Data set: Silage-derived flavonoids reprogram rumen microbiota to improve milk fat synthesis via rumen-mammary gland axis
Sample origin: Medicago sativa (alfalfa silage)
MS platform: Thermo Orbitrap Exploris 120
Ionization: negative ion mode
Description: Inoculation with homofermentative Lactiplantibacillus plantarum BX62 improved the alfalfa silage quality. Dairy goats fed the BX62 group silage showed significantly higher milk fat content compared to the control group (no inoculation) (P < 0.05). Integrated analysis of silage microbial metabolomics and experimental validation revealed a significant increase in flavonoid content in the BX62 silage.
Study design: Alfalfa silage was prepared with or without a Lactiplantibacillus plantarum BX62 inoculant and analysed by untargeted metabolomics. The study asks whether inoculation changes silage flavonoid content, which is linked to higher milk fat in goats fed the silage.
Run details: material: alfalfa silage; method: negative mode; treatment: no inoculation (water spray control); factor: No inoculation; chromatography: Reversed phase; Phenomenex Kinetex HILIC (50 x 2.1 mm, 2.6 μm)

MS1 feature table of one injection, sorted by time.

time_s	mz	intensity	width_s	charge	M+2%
203	1103.5239	6.3e6	3	2	-
203	464.0942	5.3e6	6	2	-
203	569.2465	4.0e6	3	2	-
203	298.6231	3.7e6	3	2	-
203	145.0863	3.3e6	3	-	-
203	850.8888	2.9e6	2	2	-
203	320.0995	2.8e6	4	2	-
203	581.2682	2.6e6	3	2	-
203	489.1019	1.8e6	3	-	-
203	381.1848	1.8e6	7	-	-
203	269.0587	1.8e6	3	-	-
203	171.0655	1.7e6	4	-	-
203	1088.5185	1.4e6	2	2	-
203	373.0550	1.3e6	3	-	-
203	330.2273	1.1e6	2	-	-
203	492.2269	1.1e6	3	-	-
203	457.2059	9.3e5	3	-	-
203	509.2480	6.7e6	3	2	-
203	379.1875	6.1e6	8	-	-
203	255.0652	4.5e6	3	1	-
203	596.2733	3.1e6	3	2	-
203	391.0655	2.2e6	6	-	-
203	287.0549	2.1e6	3	-	-
203	723.3670	1.8e6	3	2	-
203	965.3434	1.8e6	3	2	-
203	862.3055	1.1e6	3	2	-
203	324.1437	1.1e6	7	-	-
203	399.1304	1.0e6	4	-	-
203	247.0965	9.3e5	3	-	-
204	331.1749	6.2e6	4	1	-
204	1030.4952	5.0e6	3	2	-
204	231.1228	3.1e6	4	-	-
204	777.8602	1.9e6	2	2	-
204	892.3158	1.8e6	2	2	-
204	1015.4899	1.5e6	3	2	-
204	544.2509	1.4e6	4	2	-
204	342.1332	1.0e6	2	-	-
204	393.2395	1.0e6	4	-	-
204	497.2188	9.2e5	3	-	-
204	171.1019	7.0e6	3	-	-
204	496.2179	2.5e6	3	2	-
204	423.1673	2.1e6	4	-	-
204	385.1281	1.4e6	3	-	-
204	927.4582	1.4e6	3	1	-
204	554.1153	1.1e6	10	-	-
204	943.3494	9.8e5	5	-	-
204	957.9683	3.3e6	2	2	-
204	647.3080	2.4e6	3	2	-
204	353.1013	2.2e6	3	-	-
204	286.1646	2.2e6	3	-	-
204	285.1329	2.0e6	6	-	-
204	517.2586	1.8e6	4	-	-
204	297.1694	1.8e6	15	-	-
204	1111.5385	1.8e6	2	2	-
204	594.1449	1.5e6	4	-	-
204	648.2841	1.4e6	2	2	-
204	942.4641	1.4e6	3	2	-
204	605.2587	1.3e6	1	-	-
204	270.1698	1.1e6	3	-	-
204	928.3442	1.1e6	2	2	-
204	415.2681	1.0e6	15	-	-
205	331.0922	5.8e6	4	1	-
205	375.0705	3.3e6	4	1	-
205	1038.5107	2.8e6	2	2	-
205	357.1903	2.5e6	25	-	-
205	1096.5346	1.9e6	2	2	-
205	577.2626	1.9e6	3	2	-
205	597.1802	1.6e6	4	1	-
205	343.1880	1.6e6	7	-	-
205	461.0495	1.5e6	4	-	-
205	604.2900	1.3e6	4	2	-
205	495.1141	1.2e6	2	-	-
205	1008.5007	1.2e6	2	2	-
205	585.2169	1.1e6	3	-	-
205	458.1413	1.1e6	2	-	-
205	656.8046	1.0e6	1	-	-
205	973.8614	9.5e5	2	-	-
205	1023.5055	4.5e6	2	2	-
205	386.1597	3.8e6	3	-	-
205	285.1807	3.4e6	5	-	-
205	612.2955	3.1e6	2	2	-
205	1119.5556	2.2e6	3	1	-
205	405.1749	1.6e6	6	-	-
205	562.7592	1.4e6	3	2	-
205	685.3242	1.4e6	2	2	-
205	958.8547	1.3e6	4	2	-
205	619.2953	1.2e6	5	-	-
205	1106.0532	1.1e6	1	-	-
205	403.1016	1.1e6	2	-	-
205	943.8497	1.1e6	5	-	-
205	520.2278	1.0e6	4	-	-
205	1089.5445	6.5e6	3	1	19
205	199.0967	6.3e6	4	-	-
205	213.1123	4.7e6	4	-	-
205	401.1467	4.4e6	4	1	-
205	611.3415	3.1e6	3	1	-
205	693.3391	2.7e6	2	2	-
205	1090.0462	2.6e6	3	2	-
205	252.0866	1.7e6	7	-	-
205	395.0064	1.7e6	3	-	-
205	71.0135	1.4e6	4	-	-
205	1032.0206	1.3e6	3	-	-
205	613.3558	1.2e6	3	-	-
205	330.1182	1.2e6	2	-	-
205	335.1611	1.0e6	3	-	-
205	541.2996	1.0e6	2	-	-
206	535.2532	5.4e6	2	-	-
206	300.0237	4.5e6	5	-	-
206	678.3336	4.1e6	2	2	-
206	741.2005	2.4e6	4	1	-
206	659.2692	1.8e6	4	1	-
206	461.1802	1.8e6	2	-	-
206	583.1765	1.7e6	2	-	-
206	303.0987	1.7e6	3	-	-
206	736.3131	1.4e6	3	-	-
206	612.2678	1.3e6	3	-	-
206	973.1857	1.2e6	13	-	-
206	313.1281	1.1e6	4	-	-
206	567.3139	1.1e6	2	-	-
206	669.2270	9.7e5	4	-	-
206	313.0341	6.5e6	3	1	18
206	631.1067	4.2e6	2	1	-
206	333.6090	2.1e6	4	-	-
206	629.0911	2.1e6	2	-	-
206	385.1487	2.0e6	6	-	-
206	562.2573	1.9e6	4	1	-
206	661.2832	1.6e6	3	-	-
206	272.1853	1.3e6	2	-	-
206	406.2339	1.3e6	3	-	-
206	958.3561	1.2e6	4	-	-
206	568.2742	9.8e5	3	-	-
206	647.1018	9.6e5	1	-	-
206	207.1018	9.4e5	4	-	-
206	265.1103	9.2e5	2	-	-
206	552.1133	9.1e5	3	-	-
206	409.1154	5.7e6	4	1	-
206	415.1593	3.9e6	5	1	-
206	387.1641	2.7e6	3	-	-
206	289.2008	2.3e6	7	-	-
206	408.2217	2.3e6	4	-	-
206	381.2029	1.9e6	5	-	-
206	443.2270	1.9e6	9	-	-
206	711.1903	1.7e6	3	-	-
206	467.0603	1.6e6	3	-	-
206	234.1125	1.5e6	2	-	-
206	743.2156	1.4e6	7	-	-
206	325.1647	1.2e6	4	-	-
206	378.0450	1.1e6	2	-	-
206	950.4768	9.9e5	2	2	-
206	605.1382	9.1e5	2	-	-
207	567.1734	5.2e6	4	1	-
207	486.2453	4.5e6	3	2	-
207	317.1954	3.1e6	4	-	-
207	1016.5155	2.3e6	2	2	-
207	414.2113	1.8e6	5	-	-
207	303.1799	1.6e6	8	-	-
207	913.4766	1.5e6	2	1	-
207	605.3053	1.4e6	2	2	-
207	371.1697	1.3e6	5	-	-
207	736.8144	1.2e6	3	-	-
207	258.0914	1.1e6	4	-	-
207	405.1547	9.9e5	5	-	-
207	502.6121	9.5e5	3	-	-
207	183.1018	5.6e6	3	-	-
207	667.2585	5.1e6	3	1	-
207	617.0911	2.8e6	3	1	-
207	306.1366	2.1e6	6	-	-
207	569.1630	2.1e6	2	1	-
207	618.2351	1.8e6	3	1	36
207	492.2272	1.5e6	3	2	-
207	573.2728	1.3e6	4	2	-
207	555.0755	9.1e5	2	-	-
207	489.2285	9.1e5	3	-	-
207	588.2766	5.3e6	4	2	-
207	645.2528	4.0e6	3	1	-
207	974.4032	2.1e6	3	1	33
207	647.2680	1.8e6	4	1	-
207	571.1799	1.7e6	2	-	-
207	364.0295	1.1e6	3	-	-
207	943.9883	1.1e6	2	-	-
207	319.1645	9.6e5	2	-	-
207	459.1493	9.5e5	3	-	-
208	203.1279	3.8e6	3	-	-
208	543.2609	3.3e6	3	2	-
208	547.1441	1.5e6	5	-	-
208	579.1847	1.3e6	3	-	-
208	370.0599	1.2e6	5	-	-
208	441.2593	1.2e6	4	-	-
208	870.3197	1.2e6	3	1	-
208	601.0968	6.4e6	2	1	-
208	785.1552	5.9e6	5	1	-
208	553.1698	4.8e6	2	1	-
208	555.1854	4.0e6	2	1	-
208	404.1925	2.9e6	3	-	-
208	706.3027	2.8e6	3	2	-
208	599.0809	1.5e6	2	-	-
208	713.1720	1.3e6	3	-	-
208	341.1702	1.2e6	3	-	-
208	531.1841	1.2e6	5	-	-
208	511.1226	1.1e6	2	-	-
